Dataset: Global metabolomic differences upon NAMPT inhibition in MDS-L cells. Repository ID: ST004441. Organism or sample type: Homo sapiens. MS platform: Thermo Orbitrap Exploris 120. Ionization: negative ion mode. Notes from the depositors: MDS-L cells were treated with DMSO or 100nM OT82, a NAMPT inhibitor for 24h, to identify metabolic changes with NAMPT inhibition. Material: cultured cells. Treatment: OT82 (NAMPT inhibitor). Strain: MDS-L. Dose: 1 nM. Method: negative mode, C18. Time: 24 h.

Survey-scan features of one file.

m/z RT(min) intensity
135.045 2.74 2.8e4
701.539 2.74 2.7e4
583.513 2.75 2.7e5
217.108 2.75 6.5e4
301.217 2.75 6.5e4
397.332 2.75 5.2e4
210.044 2.75 4.5e4
793.579 2.75 4.3e4
501.398 2.75 3.5e4
345.155 2.75 3.4e4
257.067 2.75 3.2e4
179.056 2.75 2.8e4
158.871 2.75 1.3e5
163.040 2.75 7.2e4
69.009 2.75 5.4e4
75.009 2.75 5.1e4
538.377 2.75 4.4e4
227.074 2.75 4.4e4
760.513 2.75 4.1e4
255.196 2.75 3.9e4
837.542 2.75 3.6e4
117.020 2.75 3.5e4
297.244 2.76 9.0e4
595.370 2.76 4.9e4
661.490 2.76 4.3e4
211.988 2.76 3.8e4
241.996 2.76 3.7e4
288.778 2.76 3.5e4
229.145 2.76 3.4e4
755.527 2.76 3.3e4
218.852 2.76 3.2e4
612.331 2.76 2.8e4
671.298 2.76 4.6e4
145.039 2.76 3.6e4
287.077 2.76 3.2e4
395.293 2.76 3.0e4
495.318 2.76 2.9e4
82.029 2.76 2.8e4
68.014 2.77 6.3e4
137.987 2.77 6.0e4
102.957 2.77 5.0e4
160.912 2.77 4.5e4
83.050 2.77 3.3e4
136.863 2.77 3.0e5
248.582 2.77 8.7e4
862.553 2.77 6.3e4
251.060 2.77 5.5e4
360.193 2.77 4.7e4
185.045 2.77 4.0e4
247.082 2.77 3.6e4
182.989 2.77 2.8e4
147.019 2.78 3.9e4
720.497 2.78 3.6e4
146.908 2.78 3.4e4
724.519 2.78 3.3e4
702.542 2.78 3.0e4
113.024 2.78 2.9e4
315.145 2.78 5.4e4
271.082 2.78 4.0e4
326.078 2.78 3.7e4
285.134 2.78 2.8e4
325.079 2.78 2.4e5
517.394 2.78 7.8e4
95.952 2.78 5.6e4
378.294 2.78 4.9e4
450.297 2.78 4.6e4
618.485 2.78 4.0e4
421.148 2.78 3.0e4
228.205 2.78 2.6e4
669.299 2.79 1.6e5
678.552 2.79 6.1e4
185.045 2.79 5.0e4
329.249 2.79 4.4e4
466.310 2.79 3.6e4
84.009 2.79 3.5e4
249.078 2.79 3.2e4
330.292 2.79 3.1e4
201.040 2.79 2.7e4
609.528 2.79 7.4e4
411.348 2.79 6.7e4
446.170 2.79 5.1e4
816.576 2.79 4.5e4
215.051 2.79 3.8e4
343.140 2.79 3.2e4
331.176 2.79 3.0e4
279.233 2.80 2.8e5
71.014 2.80 4.6e4
206.960 2.80 4.0e4
249.153 2.80 3.6e4
345.155 2.80 3.4e4
117.020 2.80 3.3e4
317.161 2.80 2.8e4
239.060 2.80 1.2e5
355.264 2.80 1.0e5
245.067 2.80 7.6e4
223.028 2.80 6.9e4
313.078 2.80 5.6e4
329.161 2.80 4.0e4
714.508 2.80 3.9e4
850.491 2.80 3.8e4
